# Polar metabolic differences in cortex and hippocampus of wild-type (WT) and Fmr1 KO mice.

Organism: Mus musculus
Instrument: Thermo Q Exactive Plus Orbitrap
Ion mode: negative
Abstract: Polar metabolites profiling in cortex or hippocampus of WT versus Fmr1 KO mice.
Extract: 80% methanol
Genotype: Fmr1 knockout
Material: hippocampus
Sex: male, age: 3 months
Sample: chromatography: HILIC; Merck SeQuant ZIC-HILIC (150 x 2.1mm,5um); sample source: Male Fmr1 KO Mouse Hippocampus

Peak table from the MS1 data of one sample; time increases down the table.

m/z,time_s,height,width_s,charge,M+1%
274.025,596,1.3e5,12,1,26
349.022,596,1.2e5,15,-,-
437.177,596,5.5e4,17,1,24
96.959,598,2.3e5,11,-,-
182.996,598,1.8e5,37,-,-
237.980,598,1.0e5,12,-,-
296.978,598,9.6e4,11,-,-
310.998,598,6.9e4,9,-,-
474.813,598,6.3e4,25,-,-
290.982,598,6.0e4,7,-,-
351.038,598,5.8e4,13,-,-
169.993,598,5.2e4,16,-,-
308.992,598,4.9e4,10,-,-
175.115,598,4.3e4,10,-,-
131.070,598,3.2e4,20,-,-
260.125,598,3.1e4,10,-,-
268.972,598,3.0e4,3,-,-
312.978,598,6.2e4,13,-,-
626.936,598,3.5e4,24,-,-
454.839,598,3.4e4,16,-,-
423.161,599,8.8e4,18,1,25
133.029,599,8.5e4,10,-,-
96.976,599,7.4e4,16,-,-
263.976,599,6.9e4,5,-,-
298.157,599,5.0e4,13,-,-
133.023,599,4.6e4,9,-,-
201.113,599,4.2e4,9,-,-
189.131,599,4.1e4,13,-,-
107.049,599,3.5e4,6,-,-
326.021,599,3.3e4,11,-,-
409.146,599,8.0e4,18,1,22
459.031,599,6.1e4,11,-,-
395.130,599,4.2e4,17,-,-
481.167,599,3.8e4,13,-,-
495.183,599,3.5e4,11,-,-
199.001,601,3.4e5,17,-,-
387.010,601,1.4e5,13,-,-
96.972,601,1.3e5,11,-,-
133.021,601,9.6e4,9,-,-
179.046,601,9.0e4,9,-,-
429.020,601,8.7e4,13,-,-
159.102,601,7.1e4,19,-,-
189.003,601,5.3e4,10,-,-
264.952,601,4.9e4,23,-,-
225.985,601,4.4e4,14,-,-
334.063,601,4.4e4,25,-,-
138.952,601,3.9e4,6,-,-
145.086,601,3.9e4,9,-,-
110.999,601,3.7e4,10,-,-
348.026,601,3.5e4,15,-,-
248.957,601,3.4e4,13,-,-
361.018,601,3.3e4,13,-,-
507.993,601,1.1e5,22,1,16
368.999,601,6.0e4,11,-,-
386.969,601,4.0e4,10,-,-
392.904,601,4.0e4,24,-,-
662.989,601,3.8e4,14,-,-
377.013,601,3.4e4,29,-,-
489.042,601,3.0e4,10,-,-
308.924,602,1.5e5,10,-,-
170.996,602,1.5e5,94,-,-
265.148,602,1.5e5,47,-,-
225.061,602,1.0e5,15,-,-
96.008,602,6.9e4,11,-,-
356.862,602,6.5e4,14,-,-
205.052,602,6.2e4,16,-,-
406.901,602,4.9e4,9,-,-
284.978,602,4.2e4,14,-,-
144.110,602,4.1e4,7,-,-
399.010,602,3.4e4,11,-,-
344.945,602,3.4e4,9,-,-
326.935,602,1.5e5,11,-,-
394.846,602,1.2e5,10,1,16
417.021,602,9.3e4,13,-,-
238.899,602,6.8e4,13,-,-
496.933,602,4.2e4,10,-,-
434.864,602,3.9e4,22,-,-
446.977,602,3.5e4,11,-,-
263.475,603,2.4e5,21,-,-
316.954,603,2.0e5,10,-,-
339.200,603,1.7e5,23,-,-
296.870,603,1.6e5,14,-,-
162.048,603,1.1e5,17,-,-
179.062,603,8.8e4,16,-,-
312.464,603,7.6e4,12,-,-
113.023,603,6.0e4,27,-,-
132.964,603,5.0e4,11,-,-
96.937,603,4.9e4,14,-,-
315.958,603,4.8e4,10,-,-
193.035,603,4.8e4,16,-,-
500.973,603,3.0e4,10,-,-
311.169,604,3.3e5,23,1,19
237.902,604,1.1e5,11,-,-
228.957,604,5.2e4,9,-,-
434.851,604,4.7e4,19,-,-
661.074,604,4.1e4,19,-,-
435.055,604,3.4e4,14,-,-
386.901,604,3.1e4,10,-,-
373.000,604,2.9e4,9,-,-
320.067,605,3.4e5,10,-,-
282.020,605,2.2e5,15,-,-
329.021,605,1.8e5,14,-,-
323.029,605,1.8e5,17,-,-
297.153,605,1.5e5,22,-,-
156.935,605,1.0e5,13,-,-
159.029,605,8.9e4,17,-,-
278.036,605,8.4e4,11,-,-
337.078,605,6.9e4,14,-,-
397.080,605,6.4e4,16,-,-
246.968,605,6.3e4,9,-,-
235.013,605,6.3e4,17,-,-
120.056,605,5.3e4,7,-,-
545.969,605,4.9e4,20,-,-
143.034,605,4.4e4,13,-,-
421.104,605,3.8e4,11,-,-
398.956,605,1.4e5,12,1,10
379.069,605,5.6e4,14,-,-
404.053,605,4.8e4,20,-,-
643.026,605,4.5e4,13,-,-
374.847,605,4.3e4,17,-,-
238.906,605,3.7e4,13,-,-
378.956,605,3.2e4,11,-,-
325.184,606,3.3e5,23,1,23
96.008,606,2.5e5,4,-,-
299.015,606,2.3e5,17,1,11
255.913,606,1.4e5,11,-,-
256.910,606,9.8e4,10,-,-
176.943,606,7.4e4,10,-,-
336.887,606,5.2e4,16,-,-
315.879,606,4.8e4,13,-,-
340.203,606,4.7e4,19,-,-
188.019,606,3.7e4,11,-,-
491.094,606,3.3e4,8,-,-
299.003,606,3.2e4,20,-,-
652.047,607,2.0e5,27,1,23
300.979,607,1.8e5,10,-,-
317.099,607,1.2e5,15,-,-
357.071,607,8.4e4,14,-,-
593.124,607,6.8e4,13,-,-
609.088,607,3.0e4,14,-,-
359.120,608,2.8e5,11,1,15
367.105,608,2.7e5,10,1,15
252.924,608,1.7e5,13,-,-
75.007,608,1.5e5,20,-,-
141.018,608,1.5e5,20,-,-
219.036,608,1.5e5,16,-,-
362.996,608,1.3e5,11,-,-
175.946,608,1.1e5,11,-,-
283.030,608,8.9e4,16,-,-
366.109,608,8.6e4,11,-,-
482.102,608,8.1e4,22,-,-
540.994,608,7.5e4,10,-,-
177.040,608,7.1e4,10,-,-
256.917,608,5.9e4,9,-,-
226.996,608,5.4e4,13,-,-
211.001,608,5.1e4,19,-,-
308.978,608,5.1e4,14,-,-
396.979,608,4.3e4,14,-,-
180.054,608,3.2e4,10,-,-
298.046,608,3.1e4,5,-,-
394.067,608,2.3e5,14,-,-
279.567,608,1.1e5,20,-,-
323.079,608,5.8e4,15,-,-
369.977,608,3.3e4,14,-,-
201.037,609,2.1e5,19,-,-
403.065,609,1.9e5,14,-,-
284.023,609,9.1e4,10,-,-
97.028,609,8.0e4,19,-,-
475.086,609,7.9e4,19,-,-
623.134,609,5.6e4,13,-,-
221.012,609,5.4e4,15,-,-
127.050,609,4.0e4,7,-,-
139.006,609,4.0e4,11,-,-
137.060,609,3.7e4,7,-,-
362.000,609,3.2e4,13,-,-
279.038,609,3.1e4,10,-,-
357.000,609,3.0e5,69,1,10
234.913,609,2.8e5,14,-,-
325.520,609,1.4e5,20,-,-
480.972,609,4.1e4,11,-,-
309.506,611,7.7e4,7,-,-
198.991,611,6.1e4,19,-,-
154.061,611,5.7e4,30,-,-
318.989,611,5.4e4,15,-,-
103.058,611,4.8e4,80,-,-
289.116,611,4.5e4,17,-,-
97.149,611,4.2e4,13,-,-
125.096,611,3.8e4,11,-,-
373.035,611,1.6e5,10,-,-
503.093,611,1.5e5,12,-,-
685.007,611,5.8e4,16,-,-
354.984,611,4.7e4,14,-,-
620.021,611,4.6e4,23,-,-
349.054,612,9.2e4,13,-,-
444.091,612,9.0e4,13,-,-
587.030,612,7.0e4,14,-,-
390.955,612,6.4e4,15,-,-
324.919,612,6.3e4,7,-,-
312.891,612,5.4e4,12,-,-
110.999,612,4.5e4,81,-,-
